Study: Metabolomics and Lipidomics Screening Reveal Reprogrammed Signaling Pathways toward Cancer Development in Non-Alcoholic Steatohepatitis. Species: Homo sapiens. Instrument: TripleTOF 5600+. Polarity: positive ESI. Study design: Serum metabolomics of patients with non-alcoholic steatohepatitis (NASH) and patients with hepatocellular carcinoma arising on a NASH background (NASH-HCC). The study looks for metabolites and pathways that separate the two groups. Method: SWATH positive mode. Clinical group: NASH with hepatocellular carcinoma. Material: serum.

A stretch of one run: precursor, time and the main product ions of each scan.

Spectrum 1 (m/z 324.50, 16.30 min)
15 to 50% at m/z 111.116 114.895 125.024 169.052 191.176 199.925 241.107 285.210 297.242 301.135 302.296 304.302 307.255 308.260 309.239 313.330 319.193.
over 50% at m/z 112.895 167.035 197.929 277.896 279.231 279.895 312.327 314.346 315.190 317.116 320.298.

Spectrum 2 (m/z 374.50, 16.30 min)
up to 15% at m/z 151.099 157.101 191.181 201.045 323.231 341.095 357.142 366.277 371.102.
15 to 50% at m/z 129.054 135.118 193.102 234.185 258.078 267.000 351.203 353.146 353.213 355.073 356.260 358.280 359.158 371.219 371.274 372.309.
over 50% at m/z 149.024 257.074 357.278.

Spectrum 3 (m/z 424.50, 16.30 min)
15 to 50% at m/z 112.896 119.087 133.086 149.025 195.125 207.032 221.086 273.072 355.149 357.288 373.160 377.172 403.240 405.311 406.344 408.286 409.142 409.202 409.296 411.263 414.320 415.254 416.129 419.237 420.336 421.261 422.267.
over 50% at m/z 415.124.

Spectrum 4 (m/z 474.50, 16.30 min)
up to 15% at m/z 86.097 125.000 141.018 147.068 166.064 185.078 207.034 257.227 258.112 281.054 287.140 299.141 311.261 341.020 342.018 343.016 429.092 430.090 445.128 446.123 447.124 451.271 453.170 456.334 457.274 465.137.
15 to 50% at m/z 104.108.
over 50% at m/z 184.074.

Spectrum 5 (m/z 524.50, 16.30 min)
15 to 50% at m/z 104.105 147.073 184.074 282.047 283.048 341.016 403.144 415.040 457.228 474.207 501.172 503.113 503.301 504.107 505.299 509.302 511.204 517.306 518.170 518.318 519.141 519.316 520.283 522.241.
over 50% at m/z 281.050 473.202 516.307 521.244.

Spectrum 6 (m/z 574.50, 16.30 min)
up to 15% at m/z 283.173 385.334 528.181 552.415 553.411 556.372 562.374.
15 to 50% at m/z 337.271 441.099 527.164 529.182 553.285 554.302 555.294 556.280 559.309 560.205 560.301 561.199 561.299 561.382 563.345 566.386 568.299 569.308 570.310 572.400.
over 50% at m/z 559.199.

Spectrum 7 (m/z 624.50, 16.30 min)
up to 15% at m/z 221.083 269.223 287.235 317.066 337.272 356.073 357.067 362.278 527.176 532.278 557.161 604.308 608.357 613.182 614.179 618.373 619.367 621.298.
15 to 50% at m/z 355.071 361.276 603.298 611.184 612.181 617.366 618.180.
over 50% at m/z 610.181 616.177 617.181.

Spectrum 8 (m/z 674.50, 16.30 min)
up to 15% at m/z 532.276 652.153 653.399 654.348 656.335 657.226 658.492 660.457 661.259 662.391 663.312 663.432 664.155 665.167 665.334 668.500 672.137.
15 to 50% at m/z 617.185 651.370 654.131 655.339 657.354 660.265 661.386 672.310.
over 50% at m/z 616.176 659.262 671.304.

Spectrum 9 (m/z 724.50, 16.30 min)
15 to 50% at m/z 415.128 527.183 532.277 616.170 648.126 656.138 673.147 701.149 701.250 701.297 701.552 702.375 702.493 704.491 704.574 705.333 706.360 706.423 713.310 715.354 720.327 722.117.
over 50% at m/z 184.073 655.142 703.574 705.420 709.413 710.393.

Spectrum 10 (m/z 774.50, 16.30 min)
15 to 50% at m/z 281.057 336.697 355.086 399.147 532.278 694.351 733.489 751.380 751.448 751.610 752.453 753.456 754.387 758.437 759.378 760.211 764.406 767.599 770.434.
over 50% at m/z 697.216 755.417 758.221 759.222 761.216 763.407 768.580 769.425 772.534.

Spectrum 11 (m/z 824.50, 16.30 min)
15 to 50% at m/z 114.891 813.599 817.404 819.432 819.468 821.386 822.412.
over 50% at m/z 355.074 527.182 532.285 533.291 549.492 551.496 565.516 800.547 801.500 802.397 806.622 809.442 812.525 812.694 814.488 816.576 817.550 818.441 819.371 820.437 822.080.

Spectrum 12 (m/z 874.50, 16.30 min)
up to 15% at m/z 527.165 532.274 606.470 616.182 617.180 698.235 730.385 778.334 824.432 850.781 853.438 854.423 855.275 856.546 858.762 859.475 860.395 861.528 863.461 865.392 865.559 866.875 870.678 871.364.
15 to 50% at m/z 858.393 859.398 860.586.
over 50% at m/z 857.384.

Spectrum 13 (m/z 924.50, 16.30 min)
15 to 50% at m/z 616.181 752.338 754.327 812.305 842.255 868.261 902.748 903.390 904.610 905.617 907.266 907.457 910.495 911.435 913.488 914.797 918.208 918.369 919.359 920.691 920.811 922.556.
over 50% at m/z 532.289 906.307 909.422 911.199 917.346 921.510.

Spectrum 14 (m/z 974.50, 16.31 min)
15 to 50% at m/z 533.294 617.197 634.426 945.556 952.404 952.553 953.465 954.498 955.343 960.472 962.520 963.554 963.883 968.918 969.590 971.608 972.303 972.491.
over 50% at m/z 532.287 616.183 900.228 951.471 961.473 964.141 965.524.

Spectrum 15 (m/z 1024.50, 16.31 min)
15 to 50% at m/z 416.217 533.301 534.289 617.181 697.227 1002.549 1002.729 1003.532 1008.252 1008.612 1009.576 1012.854 1013.778 1014.369 1014.504 1014.641 1015.382 1015.598 1017.633 1018.968.
over 50% at m/z 532.274 616.178 1010.577 1013.458 1013.566 1017.340 1018.303 1020.635.

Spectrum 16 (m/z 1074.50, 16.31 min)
15 to 50% at m/z 112.894 114.893 120.081 338.685 416.213 516.305 520.290 533.290 938.162 1051.485 1052.226 1052.420 1053.841 1055.785 1056.767 1057.702 1060.771 1060.901 1061.971 1062.514 1067.039 1070.557 1071.204 1072.083.
over 50% at m/z 288.151 532.281 1053.584 1072.785.

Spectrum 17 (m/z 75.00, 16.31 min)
up to 15% at m/z 51.020 53.000 53.038 53.996 55.053 56.047 58.002 58.872 60.048 60.081 61.035 67.058 70.032 70.063 72.043 72.080 73.034.
15 to 50% at m/z 69.043.
over 50% at m/z 59.048.

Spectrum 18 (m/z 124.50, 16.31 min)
up to 15% at m/z 65.040 68.051 77.039 79.053 81.062 89.062 91.055 93.043 103.055 106.064 107.072 108.080 109.014 109.076 114.092 116.055 117.056 120.080 121.085 122.095.
15 to 50% at m/z 59.050 59.072 72.081 73.065 119.090 121.031.
over 50% at m/z 58.066 118.087.

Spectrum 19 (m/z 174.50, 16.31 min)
up to 15% at m/z 59.051 91.054 102.092 114.893 141.068 155.063 165.093 169.092.
15 to 50% at m/z 73.066 77.040 79.053 105.069 107.051 121.029 130.069 133.068 135.103 151.117 152.144 153.130 159.083 162.112 163.039 167.075 170.097.
over 50% at m/z 135.046 149.024 158.155.

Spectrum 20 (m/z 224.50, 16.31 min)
15 to 50% at m/z 55.053 77.037 91.051 93.069 95.084 121.027 121.063 129.066 145.101 149.129 159.064 165.057 173.083 175.145 177.056 177.128 191.172 203.145 207.162 208.130 214.085 214.253 217.106 219.173 220.178 222.110.
over 50% at m/z 149.023 205.160.

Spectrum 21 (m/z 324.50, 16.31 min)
15 to 50% at m/z 112.895 125.025 185.078 197.929 199.168 199.926 241.106 279.227 279.894 287.225 293.213 295.220 303.289 304.303 305.250 307.249 311.218 314.344 315.182 317.254 318.242 320.295 322.243.
over 50% at m/z 167.035 277.896 302.300 312.328 317.117.

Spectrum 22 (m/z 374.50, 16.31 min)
15 to 50% at m/z 112.898 133.097 135.117 151.099 191.182 234.188 258.079 267.003 351.202 353.138 354.222 355.070 355.144 355.221 356.072 357.139 358.282 359.160 359.282 362.314 365.280 367.239 372.307.
over 50% at m/z 149.025 257.074 353.212 357.280 371.273.

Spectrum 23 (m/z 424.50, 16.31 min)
15 to 50% at m/z 112.896 119.087 133.086 185.117 257.074 273.069 358.284 369.251 376.283 377.169 403.199 405.282 405.325 406.246 407.244 407.284 413.275 414.306 415.253 416.137 420.250 420.316 422.274.
over 50% at m/z 357.285 373.159 408.283 409.307 415.128.

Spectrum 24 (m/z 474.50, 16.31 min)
up to 15% at m/z 86.096 124.999 141.018 147.064 185.076 221.082 287.138 299.139 341.017 429.081 430.088 431.082 445.118 446.123 447.121 447.325 453.183 453.274 461.207 462.149 464.306 465.124 465.236 466.309 468.291.
15 to 50% at m/z 104.107 257.225.
over 50% at m/z 184.073.

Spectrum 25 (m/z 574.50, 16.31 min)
up to 15% at m/z 283.176 521.249 522.261 527.186 532.281 552.415 555.178 555.279 555.361 556.279 557.354 561.362 562.195 562.358 563.540 564.359 566.310 567.309 569.310 570.308 572.386.
15 to 50% at m/z 337.272 441.100 551.299 560.200 561.210 561.308.
over 50% at m/z 559.198.

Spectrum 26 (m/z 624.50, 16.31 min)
up to 15% at m/z 221.084 269.228 281.054 287.239 337.274 356.071 361.274 362.281 557.164 561.385 597.304 603.291 604.309 612.180 613.197 614.178 615.200 616.429 617.365 618.181 618.373 619.182 621.312.
15 to 50% at m/z 355.074 610.187 611.184 617.181.
over 50% at m/z 616.181.

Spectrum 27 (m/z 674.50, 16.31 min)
up to 15% at m/z 341.022 429.084 430.085 527.179 610.144 614.183 618.184 638.155 643.418 650.373 656.322 657.341 660.270 661.271 667.453 671.432.
15 to 50% at m/z 617.179 651.388 654.135 655.134 655.337 659.250 661.393 662.393 672.141 672.309.
over 50% at m/z 616.178 671.302.

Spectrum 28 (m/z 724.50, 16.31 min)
15 to 50% at m/z 532.284 611.148 617.190 656.137 673.159 701.136 701.390 701.554 702.139 702.350 704.485 704.577 705.583 711.394 712.446 714.369 716.374 719.377 721.328.
over 50% at m/z 184.072 616.181 655.134 703.576 705.421 706.418 707.414 709.420 710.407.

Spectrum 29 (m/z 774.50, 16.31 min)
15 to 50% at m/z 357.274 528.183 532.279 750.463 752.430 752.605 752.805 754.422 758.315 759.371 760.493 761.205 761.448 766.441 769.408 770.278 771.391 772.234.
over 50% at m/z 616.173 755.432 758.221 759.214 762.361 767.525 768.476 772.546.

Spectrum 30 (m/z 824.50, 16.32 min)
15 to 50% at m/z 336.703 415.128 449.160 473.206 551.505 588.444 617.160 697.220 729.346 801.413 805.334 805.459 807.572 809.377 811.357 812.528 813.452 813.587 816.452 817.404.
over 50% at m/z 112.895 532.275 616.174 816.564 817.560 819.434 820.374 820.465.

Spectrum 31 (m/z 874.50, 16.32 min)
up to 15% at m/z 532.291 580.541 605.554 616.168 678.368 850.951 852.800 855.515 856.479 856.572 860.374 860.420 860.579 861.305 861.391 864.406 866.360 869.438 869.721 871.430 872.271 872.455 872.737 874.488.
15 to 50% at m/z 858.393 859.392 861.593.
over 50% at m/z 857.394.

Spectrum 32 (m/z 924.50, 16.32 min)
15 to 50% at m/z 473.226 617.176 696.372 714.342 816.365 903.362 903.476 904.484 908.530 908.859 910.509 914.793 915.546 916.367 920.306 922.011 922.465 922.548.
over 50% at m/z 516.310 532.283 616.181 905.435 906.238 907.418 908.230 920.531 921.347 921.470.

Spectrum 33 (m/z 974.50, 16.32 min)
15 to 50% at m/z 470.571 856.238 950.908 951.443 952.478 953.004 954.495 957.312 958.310 958.787 959.490 961.417 962.413 964.528 964.568 967.540 968.451 969.141 969.572 970.168 971.523 972.132 972.422 972.567 972.926.
over 50% at m/z 532.284 616.169.

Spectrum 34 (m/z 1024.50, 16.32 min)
15 to 50% at m/z 416.218 1001.446 1004.178 1004.565 1005.397 1006.317 1008.074 1008.569 1011.594 1016.608 1017.965 1019.637 1021.568 1021.857.
over 50% at m/z 532.282 533.291 616.170 617.181 1002.386 1003.217 1005.253 1008.404 1009.961 1011.532 1014.602 1015.375 1019.384 1022.458.

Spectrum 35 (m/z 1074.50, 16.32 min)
15 to 50% at m/z 616.180 702.334 1053.129 1053.604 1054.148 1055.816 1056.584 1057.599 1058.112 1058.289 1061.422 1063.208 1063.578 1064.650 1068.296 1068.740.
over 50% at m/z 532.279 1052.593 1053.453 1054.473 1056.204 1056.527 1061.598 1066.226 1070.463.

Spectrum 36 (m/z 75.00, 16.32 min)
up to 15% at m/z 50.017 51.024 53.002 53.039 54.006 56.049 58.030 60.050 60.082 61.028 61.037 63.029 65.037 67.054 70.065 71.061 72.082 73.066.
15 to 50% at m/z 69.046.
over 50% at m/z 59.050.

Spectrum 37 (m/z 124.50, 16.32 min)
up to 15% at m/z 51.023 55.054 56.049 59.049 72.083 77.038 78.039 79.056 81.069 84.083 86.060 91.054 93.062 95.052 102.040 106.066 107.076 108.079 114.093 119.091 121.029 122.064 122.097.
15 to 50% at m/z 59.072 65.039 73.066.
over 50% at m/z 58.066 118.086.

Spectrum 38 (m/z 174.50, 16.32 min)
up to 15% at m/z 77.040 91.056 93.064 95.050 107.050 112.897 121.029 128.062 135.116 149.121 150.028 152.062 155.107 156.082 157.079 160.089.
15 to 50% at m/z 105.071 133.065 149.024 153.129 159.159 162.111 163.040 163.122 167.070 170.096.
over 50% at m/z 135.043 158.155.

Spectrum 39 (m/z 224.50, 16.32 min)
15 to 50% at m/z 55.054 57.070 67.055 69.069 73.064 77.038 79.055 81.070 91.054 95.086 105.070 109.099 119.085 121.097 123.115 129.068 141.061 155.079 159.070 165.054 177.055 189.126 206.163 219.175 220.176.
over 50% at m/z 93.069 149.024 205.159.

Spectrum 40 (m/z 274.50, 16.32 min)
up to 15% at m/z 57.070 95.085 112.892 121.029 121.102 131.084 133.098 145.099 150.027 157.063 173.094 201.043 205.087 206.092 213.125 223.078 249.198 250.194 251.196 255.177 256.301 257.220 261.121 265.183 268.191 270.280 271.199.
over 50% at m/z 149.023.

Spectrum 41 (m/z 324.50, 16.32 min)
15 to 50% at m/z 59.053 67.053 91.055 98.985 112.897 121.101 125.026 197.928 199.173 279.232 279.891 291.207 297.236 309.232 311.211 313.242 313.333 314.342 315.284 317.205 318.234 318.296 320.295 321.266.
over 50% at m/z 167.034 277.895 307.235 312.325.

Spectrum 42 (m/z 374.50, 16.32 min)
up to 15% at m/z 112.896 193.105 213.165 275.200 355.136 356.075 357.070.
15 to 50% at m/z 135.117 151.097 234.187 267.000 341.099 351.194 353.140 353.208 354.213 355.078 357.129 358.281 359.151 361.224 365.157 365.272 371.274 372.311.
over 50% at m/z 149.024 257.075 357.281.

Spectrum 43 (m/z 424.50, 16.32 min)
15 to 50% at m/z 119.086 171.130 185.118 195.121 221.084 223.061 273.067 279.106 355.147 377.160 403.236 403.302 405.174 407.271 411.243 414.311 415.271 416.211 420.250 421.247 422.269.
over 50% at m/z 112.896 357.278 373.158 408.294 409.143 415.120 417.180.

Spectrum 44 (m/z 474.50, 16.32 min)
up to 15% at m/z 86.098 112.896 125.000 141.017 147.067 185.075 221.082 257.224 287.138 299.140 311.258 341.016 342.019 429.090 430.090 433.264 445.116 446.126 453.165 463.231 464.316 465.128 465.328 466.310 468.301 469.309.
15 to 50% at m/z 104.107.
over 50% at m/z 184.073.

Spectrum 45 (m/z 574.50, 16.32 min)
up to 15% at m/z 283.175 522.240 543.330 550.644 551.311 553.323 554.282 555.296 556.301 558.328 561.208 561.384 562.381 563.342 564.332 565.329 566.314 567.283 570.296 572.305.
15 to 50% at m/z 337.276 441.109 521.247 557.290 560.213 561.304 571.287.
over 50% at m/z 559.204.

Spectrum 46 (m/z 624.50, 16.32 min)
up to 15% at m/z 221.083 287.237 327.204 355.074 356.070 361.276 527.183 557.164 558.166 561.291 579.295 604.294 611.182 612.184 613.186 613.350 614.183 615.181 615.332 617.361 618.184 619.188 619.384 621.309.
15 to 50% at m/z 603.293 610.187 617.184.
over 50% at m/z 616.176.

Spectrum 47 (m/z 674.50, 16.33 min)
up to 15% at m/z 429.088 527.178 614.181 618.181 638.150 652.142 652.405 656.320 657.351 660.254 660.430 661.162 661.265 662.388 663.362 664.150 667.461 672.152.
15 to 50% at m/z 610.139 617.174 654.133 655.134 655.332 659.256 661.391 672.302.
over 50% at m/z 616.177 671.299.

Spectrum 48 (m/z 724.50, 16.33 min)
15 to 50% at m/z 532.272 611.147 616.182 654.141 701.348 701.550 702.147 704.475 706.280 706.432 708.408 711.398 713.382 715.334 717.384 719.042 720.317 720.401 722.114 722.435.
over 50% at m/z 184.072 655.127 656.129 701.141 703.571 705.424 709.406 710.404.

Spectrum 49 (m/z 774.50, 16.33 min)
up to 15% at m/z 753.418.
15 to 50% at m/z 415.115 503.102 527.182 532.272 617.158 751.402 752.480 753.341 754.418 755.441 756.426 757.383 758.191 759.227 759.434 759.622 760.222 761.441 762.447 763.355 765.540 767.545 768.507 769.413 769.562 772.529.
over 50% at m/z 616.167.

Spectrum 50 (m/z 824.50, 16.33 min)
15 to 50% at m/z 527.187 729.375 776.040 777.040 801.411 804.464 805.395 807.453 808.347 809.451 811.424 811.691 812.527 813.367 813.459 815.466 816.498 816.578 817.543 819.390 820.517 820.730 822.186 822.470 822.751.
over 50% at m/z 532.280 616.178 814.455.

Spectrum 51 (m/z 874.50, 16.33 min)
up to 15% at m/z 469.303 532.281 604.554 617.183 618.205 775.424 849.466 851.826 852.492 853.455 854.503 856.531 857.078 859.386 859.432 860.594 861.312 861.457 863.323 864.817 865.426 866.413 868.530 869.373 871.356.
15 to 50% at m/z 616.182 858.400.
over 50% at m/z 857.384.
